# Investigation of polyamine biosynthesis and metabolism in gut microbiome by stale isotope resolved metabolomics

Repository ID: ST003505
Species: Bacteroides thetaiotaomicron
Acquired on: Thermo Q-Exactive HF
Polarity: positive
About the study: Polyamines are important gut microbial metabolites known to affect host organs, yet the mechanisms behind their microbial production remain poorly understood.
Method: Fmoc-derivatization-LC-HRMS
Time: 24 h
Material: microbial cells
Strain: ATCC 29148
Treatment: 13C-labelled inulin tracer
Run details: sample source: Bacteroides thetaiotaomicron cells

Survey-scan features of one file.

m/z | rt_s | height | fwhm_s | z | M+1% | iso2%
84.960 | 132 | 2.5e6 | 8 | - | - | -
171.113 | 135 | 5.2e6 | 25 | - | - | -
82.538 | 135 | 2.0e6 | 27 | - | - | -
158.961 | 135 | 1.6e6 | 175 | - | - | -
113.035 | 135 | 1.6e6 | 16 | - | - | -
316.212 | 135 | 1.1e6 | 16 | 1 | 20 | -
116.035 | 136 | 3.3e6 | 3 | - | - | -
106.992 | 136 | 1.4e6 | 43 | - | - | -
84.960 | 136 | 2.4e6 | 2 | - | - | -
149.953 | 136 | 1.5e6 | 257 | - | - | -
148.019 | 137 | 4.6e6 | 5 | - | - | -
130.967 | 137 | 8.4e5 | 168 | - | - | -
97.008 | 138 | 2.3e6 | 5 | - | - | -
88.024 | 138 | 9.7e5 | 3 | - | - | -
84.960 | 140 | 2.4e6 | 7 | - | - | -
139.982 | 141 | 1.1e6 | 65 | - | - | -
151.950 | 141 | 9.6e5 | 194 | - | - | -
118.087 | 142 | 1.8e6 | 102 | - | - | -
116.035 | 142 | 2.9e6 | 5 | - | - | -
84.960 | 145 | 2.3e6 | 7 | - | - | -
78.998 | 145 | 2.0e6 | 145 | - | - | -
97.008 | 148 | 2.2e6 | 4 | - | - | -
84.960 | 151 | 2.4e6 | 4 | - | - | -
82.538 | 152 | 2.0e6 | 4 | - | - | -
88.024 | 153 | 1.0e6 | 10 | - | - | -
97.008 | 154 | 2.4e6 | 9 | - | - | -
113.035 | 154 | 1.2e6 | 16 | - | - | -
148.019 | 154 | 4.3e6 | 19 | - | - | -
98.512 | 156 | 1.6e6 | 50 | - | - | -
130.159 | 157 | 1.5e6 | 3 | - | - | -
82.538 | 159 | 1.8e6 | 8 | - | - | -
97.008 | 161 | 2.1e6 | 18 | - | - | -
130.159 | 161 | 1.5e6 | 5 | - | - | -
262.119 | 166 | 1.4e6 | 22 | 1 | 14 | -
276.134 | 166 | 9.3e5 | 18 | 1 | 16 | -
84.960 | 169 | 2.2e6 | 4 | - | - | -
116.035 | 170 | 1.5e6 | 4 | - | - | -
130.159 | 171 | 1.8e6 | 49 | - | - | -
235.108 | 172 | 9.6e5 | 19 | 1 | 14 | -
90.526 | 172 | 4.5e6 | 5 | - | - | -
84.960 | 174 | 2.2e6 | 5 | - | - | -
148.019 | 177 | 4.2e6 | 45 | - | - | -
84.960 | 177 | 2.3e6 | 7 | - | - | -
90.526 | 179 | 5.8e6 | 4 | - | - | -
82.538 | 179 | 2.2e6 | 23 | - | - | -
113.035 | 179 | 1.2e6 | 38 | - | - | -
97.008 | 181 | 2.1e6 | 11 | - | - | -
316.212 | 181 | 1.4e6 | 13 | 1 | 16 | -
88.024 | 181 | 1.0e6 | 22 | - | - | -
90.526 | 183 | 5.3e6 | 11 | - | - | -
229.118 | 183 | 2.4e6 | 20 | - | - | -
113.964 | 189 | 1.5e6 | 26 | - | - | -
179.557 | 189 | 8.1e5 | 13 | - | - | -
116.035 | 190 | 1.9e6 | 35 | - | - | -
106.992 | 190 | 1.1e6 | 24 | - | - | -
229.155 | 191 | 8.2e5 | 19 | 1 | 17 | -
88.024 | 192 | 1.1e6 | 18 | - | - | -
82.538 | 194 | 2.1e6 | 12 | - | - | -
205.097 | 198 | 3.0e6 | 16 | - | - | -
263.139 | 200 | 2.3e6 | 40 | - | - | -
82.538 | 200 | 2.2e6 | 7 | - | - | -
121.065 | 200 | 1.4e6 | 137 | - | - | -
298.134 | 200 | 9.4e5 | 19 | 1 | 18 | -
88.024 | 201 | 1.1e6 | 13 | - | - | -
79.018 | 202 | 1.5e6 | 50 | - | - | -
82.538 | 205 | 2.0e6 | 6 | - | - | -
102.013 | 207 | 7.4e6 | 5 | - | - | -
250.033 | 207 | 6.5e6 | 38 | 1 | 9 | -
118.087 | 207 | 1.4e6 | 2 | - | - | -
222.038 | 207 | 1.3e6 | 30 | - | - | -
279.159 | 207 | 8.6e5 | 409 | - | - | -
113.035 | 207 | 8.4e5 | 92 | - | - | -
204.027 | 207 | 7.9e5 | 29 | - | - | -
181.011 | 207 | 4.7e6 | 47 | - | - | -
324.052 | 207 | 2.4e6 | 15 | 1 | 11 | 9
301.035 | 207 | 2.4e6 | 13 | 1 | 8 | 9
306.041 | 207 | 2.4e6 | 14 | 1 | 11 | 10
283.025 | 207 | 2.4e6 | 17 | 1 | 9 | 9
344.207 | 207 | 1.4e6 | 11 | 1 | 24 | -
200.005 | 207 | 1.1e6 | 23 | 1 | 13 | -
218.016 | 207 | 7.9e5 | 25 | - | - | -
209.006 | 208 | 5.1e6 | 47 | 1 | 6 | -
227.017 | 208 | 9.6e5 | 46 | - | - | -
176.989 | 208 | 9.9e5 | 28 | - | - | -
106.992 | 210 | 1.1e6 | 29 | - | - | -
300.199 | 212 | 7.6e5 | 10 | 2 | 49 | -
82.538 | 212 | 2.3e6 | 4 | - | - | -
102.013 | 213 | 7.6e6 | 5 | - | - | -
243.134 | 213 | 1.7e6 | 19 | 1 | 14 | -
294.861 | 213 | 8.8e5 | 17 | - | - | -
477.271 | 214 | 1.6e6 | 9 | 1 | 33 | -
118.087 | 214 | 1.4e6 | 6 | - | - | -
88.024 | 214 | 1.1e6 | 7 | - | - | -
98.513 | 214 | 1.6e6 | 25 | - | - | -
130.159 | 215 | 1.6e6 | 13 | - | - | -
263.103 | 217 | 1.9e6 | 12 | 1 | 15 | -
278.186 | 217 | 7.4e5 | 7 | 2 | 31 | -
200.050 | 218 | 9.4e5 | 19 | 1 | 13 | -
228.143 | 218 | 1.5e6 | 12 | - | - | -
292.192 | 218 | 9.6e5 | 15 | 2 | 30 | -
